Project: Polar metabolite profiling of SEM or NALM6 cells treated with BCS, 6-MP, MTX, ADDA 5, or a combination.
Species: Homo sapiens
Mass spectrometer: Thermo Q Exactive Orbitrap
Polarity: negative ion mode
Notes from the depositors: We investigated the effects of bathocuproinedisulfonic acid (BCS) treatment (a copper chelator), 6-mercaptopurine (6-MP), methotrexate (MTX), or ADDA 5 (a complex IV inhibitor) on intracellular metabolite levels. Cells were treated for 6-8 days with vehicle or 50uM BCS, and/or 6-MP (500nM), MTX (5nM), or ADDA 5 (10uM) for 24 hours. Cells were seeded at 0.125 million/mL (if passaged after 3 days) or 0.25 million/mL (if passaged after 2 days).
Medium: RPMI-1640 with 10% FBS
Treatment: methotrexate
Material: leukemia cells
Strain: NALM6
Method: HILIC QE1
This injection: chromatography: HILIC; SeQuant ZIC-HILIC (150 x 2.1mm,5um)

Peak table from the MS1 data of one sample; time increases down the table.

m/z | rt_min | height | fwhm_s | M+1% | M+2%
382.063 | 6.49 | 1.9e6 | 5 | 12 | -
364.052 | 6.49 | 1.7e6 | 5 | - | -
255.063 | 6.49 | 1.3e6 | 10 | 3 | -
126.020 | 6.49 | 1.3e6 | 119 | - | -
153.067 | 6.49 | 1.3e6 | 13 | - | -
291.084 | 6.49 | 1.2e6 | 5 | - | -
192.040 | 6.49 | 8.1e5 | 10 | - | -
157.014 | 6.49 | 6.9e5 | 18 | - | -
114.020 | 6.49 | 6.5e5 | 53 | - | -
187.073 | 6.49 | 6.5e5 | 13 | - | -
415.007 | 6.49 | 6.2e5 | 5 | - | -
158.046 | 6.49 | 6.2e5 | 16 | - | -
160.992 | 6.49 | 5.9e5 | 14 | - | -
164.989 | 6.49 | 5.9e5 | 19 | - | -
172.958 | 6.49 | 5.7e5 | 10 | - | -
182.046 | 6.49 | 5.5e5 | 38 | - | -
408.060 | 6.49 | 5.2e5 | 5 | 7 | -
419.036 | 6.49 | 5.2e5 | 5 | - | -
242.177 | 6.49 | 5.1e5 | 11 | - | -
157.123 | 6.49 | 4.6e5 | 35 | - | -
331.049 | 6.49 | 4.2e5 | 6 | - | -
154.947 | 6.49 | 4.1e5 | 6 | - | -
164.036 | 6.49 | 4.0e5 | 21 | - | -
259.094 | 6.49 | 3.7e5 | 5 | - | -
129.039 | 6.49 | 3.6e5 | 21 | - | -
256.237 | 6.49 | 3.6e5 | 4 | - | -
231.063 | 6.49 | 3.4e5 | 5 | - | -
294.056 | 6.49 | 3.2e5 | 5 | - | -
130.022 | 6.54 | 6.0e5 | 8 | - | -
222.062 | 6.54 | 5.6e5 | 11 | - | -
121.030 | 6.54 | 4.8e5 | 63 | - | -
106.041 | 6.54 | 4.5e5 | 19 | - | -
243.062 | 6.54 | 4.4e5 | 12 | - | -
284.042 | 6.54 | 4.0e5 | 11 | - | -
125.036 | 6.54 | 3.9e5 | 40 | - | -
100.017 | 6.54 | 3.8e5 | 6 | - | -
342.045 | 6.54 | 3.2e5 | 6 | - | -
327.048 | 6.56 | 2.4e6 | 11 | 12 | 8
330.047 | 6.56 | 1.2e6 | 13 | - | -
641.945 | 6.56 | 6.0e5 | 3 | - | -
127.004 | 6.57 | 3.2e6 | 63 | - | -
261.967 | 6.57 | 1.5e6 | 5 | - | -
382.966 | 6.57 | 1.4e6 | 13 | - | -
276.988 | 6.57 | 1.3e6 | 4 | - | -
174.017 | 6.57 | 1.2e6 | 8 | - | -
437.075 | 6.57 | 1.1e6 | 6 | - | -
76.988 | 6.57 | 1.1e6 | 6 | - | -
455.041 | 6.57 | 9.4e5 | 12 | 19 | -
121.041 | 6.57 | 9.0e5 | 18 | - | -
233.972 | 6.57 | 7.6e5 | 5 | - | -
346.079 | 6.57 | 6.7e5 | 12 | - | -
246.975 | 6.57 | 6.5e5 | 4 | - | -
350.054 | 6.57 | 4.8e5 | 8 | - | -
334.059 | 6.57 | 4.7e5 | 9 | - | -
362.085 | 6.57 | 4.5e5 | 4 | - | -
99.033 | 6.57 | 4.1e5 | 6 | - | -
421.045 | 6.57 | 3.6e5 | 6 | - | -
199.036 | 6.57 | 3.5e5 | 18 | - | -
325.998 | 6.57 | 3.4e5 | 16 | - | -
402.992 | 6.59 | 6.1e5 | 13 | 9 | -
377.073 | 6.59 | 5.2e5 | 6 | - | -
134.047 | 6.59 | 3.6e5 | 21 | - | -
405.068 | 6.59 | 3.3e5 | 5 | - | -
87.009 | 6.65 | 4.2e6 | 5 | - | -
245.972 | 6.65 | 3.8e6 | 6 | - | -
80.965 | 6.65 | 1.7e6 | 10 | - | -
153.031 | 6.65 | 1.4e6 | 43 | - | -
381.049 | 6.65 | 9.1e5 | 6 | - | -
151.997 | 6.65 | 7.6e5 | 6 | - | -
89.007 | 6.65 | 6.7e5 | 8 | - | -
294.084 | 6.65 | 6.4e5 | 5 | - | -
219.051 | 6.65 | 6.3e5 | 32 | - | -
170.994 | 6.65 | 5.5e5 | 13 | - | -
81.046 | 6.65 | 4.5e5 | 13 | - | -
378.049 | 6.65 | 3.8e5 | 11 | - | -
362.054 | 6.65 | 3.5e5 | 12 | 18 | -
99.020 | 6.65 | 3.3e5 | 18 | - | -
467.086 | 6.65 | 3.2e5 | 12 | 10 | -
363.038 | 6.67 | 3.4e6 | 6 | 11 | 2
465.070 | 6.67 | 1.0e6 | 10 | - | -
396.971 | 6.69 | 4.4e5 | 8 | - | -
365.054 | 6.70 | 1.3e6 | 6 | - | -
338.062 | 6.70 | 1.1e6 | 5 | - | -
362.042 | 6.70 | 9.0e5 | 6 | - | -
277.038 | 6.70 | 8.8e5 | 6 | - | -
291.054 | 6.70 | 8.2e5 | 4 | - | -
82.030 | 6.73 | 8.1e5 | 32 | - | -
363.038 | 6.78 | 4.2e6 | 6 | - | -
261.967 | 6.78 | 3.1e6 | 5 | - | -
229.959 | 6.78 | 2.1e6 | 6 | - | -
233.972 | 6.78 | 2.1e6 | 5 | - | -
201.982 | 6.78 | 1.8e6 | 5 | - | -
330.047 | 6.78 | 1.6e6 | 6 | - | -
277.961 | 6.78 | 1.5e6 | 5 | - | -
293.069 | 6.78 | 1.2e6 | 5 | - | -
381.049 | 6.78 | 1.2e6 | 6 | - | -
428.095 | 6.78 | 7.4e5 | 13 | - | -
353.009 | 6.78 | 7.1e5 | 5 | - | -
376.051 | 6.78 | 6.8e5 | 5 | - | -
258.023 | 6.78 | 6.2e5 | 11 | - | -
367.069 | 6.78 | 6.0e5 | 5 | - | -
403.556 | 6.78 | 6.0e5 | 6 | 50 | -
328.014 | 6.78 | 6.0e5 | 5 | - | -
380.987 | 6.78 | 5.5e5 | 5 | - | -
346.078 | 6.78 | 5.5e5 | 3 | - | -
247.027 | 6.78 | 5.5e5 | 5 | - | -
327.048 | 6.78 | 5.2e5 | 4 | - | -
351.012 | 6.78 | 4.7e5 | 6 | - | -
301.068 | 6.78 | 4.4e5 | 5 | - | -
275.997 | 6.78 | 4.2e5 | 6 | - | -
279.069 | 6.78 | 3.8e5 | 5 | - | -
350.993 | 6.78 | 3.6e5 | 5 | - | -
458.116 | 6.78 | 3.6e5 | 6 | - | -
405.068 | 6.78 | 3.6e5 | 6 | - | -
157.014 | 6.78 | 3.5e5 | 10 | - | -
311.089 | 6.78 | 3.5e5 | 5 | - | -
224.002 | 6.78 | 3.5e5 | 8 | - | -
321.065 | 6.78 | 3.4e5 | 6 | - | -
287.003 | 6.78 | 3.3e5 | 5 | - | -
312.001 | 6.78 | 3.2e5 | 5 | - | -
256.047 | 6.78 | 3.2e5 | 9 | - | -
228.052 | 6.78 | 3.2e5 | 4 | - | -
245.044 | 6.80 | 4.6e6 | 12 | 9 | -
382.965 | 6.80 | 1.6e6 | 5 | 12 | -
293.176 | 6.80 | 6.1e5 | 18 | - | -
320.998 | 6.81 | 5.3e6 | 13 | - | -
339.074 | 6.81 | 4.2e6 | 5 | 11 | -
141.019 | 6.81 | 3.6e6 | 18 | 7 | -
431.077 | 6.81 | 3.3e6 | 14 | 21 | 7
369.014 | 6.81 | 3.2e6 | 5 | 12 | -
291.053 | 6.81 | 2.8e6 | 5 | 10 | -
109.041 | 6.81 | 2.1e6 | 14 | - | -
154.981 | 6.81 | 2.0e6 | 19 | - | -
231.051 | 6.81 | 1.9e6 | 13 | - | -
316.991 | 6.81 | 1.6e6 | 13 | 23 | 14
276.988 | 6.81 | 1.6e6 | 4 | - | -
262.062 | 6.81 | 1.6e6 | 5 | - | -
195.051 | 6.81 | 1.5e6 | 16 | - | -
281.057 | 6.81 | 1.5e6 | 4 | 13 | -
351.055 | 6.81 | 1.5e6 | 4 | 25 | -
365.054 | 6.81 | 1.3e6 | 6 | 24 | -
437.075 | 6.81 | 1.2e6 | 5 | 19 | -
323.062 | 6.81 | 1.2e6 | 7 | - | -
426.938 | 6.81 | 1.1e6 | 5 | 23 | -
123.015 | 6.81 | 1.1e6 | 18 | - | -
338.078 | 6.81 | 1.1e6 | 5 | - | -
410.961 | 6.81 | 1.0e6 | 5 | - | -
198.004 | 6.81 | 9.9e5 | 19 | - | -
185.969 | 6.81 | 9.8e5 | 13 | - | -
290.057 | 6.81 | 9.6e5 | 5 | - | -
211.001 | 6.81 | 9.3e5 | 13 | - | -
302.052 | 6.81 | 8.9e5 | 13 | 24 | -
305.033 | 6.81 | 7.4e5 | 5 | - | -
371.029 | 6.81 | 7.2e5 | 5 | - | -
349.014 | 6.81 | 7.2e5 | 6 | - | -
413.066 | 6.81 | 7.1e5 | 5 | - | -
305.052 | 6.81 | 6.5e5 | 5 | - | -
203.037 | 6.81 | 6.1e5 | 5 | - | -
315.034 | 6.81 | 6.1e5 | 6 | - | -
157.062 | 6.81 | 5.9e5 | 13 | - | -
139.023 | 6.81 | 5.9e5 | 19 | - | -
163.076 | 6.81 | 5.8e5 | 18 | - | -
305.024 | 6.81 | 5.5e5 | 6 | 33 | 55
318.083 | 6.81 | 5.1e5 | 15 | - | -
212.075 | 6.81 | 5.0e5 | 48 | - | -
255.062 | 6.81 | 4.6e5 | 5 | - | -
120.999 | 6.81 | 4.5e5 | 6 | - | -
377.993 | 6.81 | 4.1e5 | 6 | - | -
289.029 | 6.81 | 3.9e5 | 5 | - | -
322.994 | 6.81 | 3.8e5 | 11 | - | -
275.022 | 6.81 | 3.7e5 | 5 | - | -
247.063 | 6.81 | 3.7e5 | 6 | - | -
333.028 | 6.81 | 3.6e5 | 5 | - | -
350.054 | 6.81 | 3.6e5 | 6 | - | -
262.018 | 6.81 | 3.5e5 | 19 | - | -
345.075 | 6.81 | 3.5e5 | 6 | - | -
126.986 | 6.81 | 3.2e5 | 11 | - | -
228.997 | 6.81 | 3.1e5 | 6 | - | -
323.008 | 6.84 | 4.3e6 | 3 | 11 | -
135.024 | 6.84 | 3.7e6 | 6 | - | -
350.976 | 6.84 | 3.3e6 | 3 | 17 | 9
163.017 | 6.84 | 2.2e6 | 5 | - | -
295.013 | 6.84 | 2.1e6 | 3 | - | -
275.014 | 6.84 | 1.2e6 | 6 | 12 | -
365.084 | 6.84 | 1.1e6 | 12 | - | -
351.003 | 6.84 | 1.0e6 | 3 | - | -
228.013 | 6.84 | 1.0e6 | 3 | - | -
275.980 | 6.84 | 8.0e5 | 6 | - | -
130.023 | 6.84 | 7.0e5 | 13 | - | -
353.019 | 6.84 | 6.7e5 | 4 | - | -
135.019 | 6.84 | 6.5e5 | 14 | - | -
232.974 | 6.84 | 6.4e5 | 3 | - | -
332.063 | 6.84 | 5.5e5 | 5 | - | -
380.065 | 6.84 | 5.5e5 | 5 | - | -
325.024 | 6.84 | 5.2e5 | 4 | - | -
243.063 | 6.84 | 4.1e5 | 6 | - | -
290.100 | 6.84 | 4.1e5 | 5 | - | -
331.050 | 6.84 | 4.0e5 | 4 | - | -
328.061 | 6.84 | 4.0e5 | 11 | - | -
329.063 | 6.84 | 3.9e5 | 5 | - | -
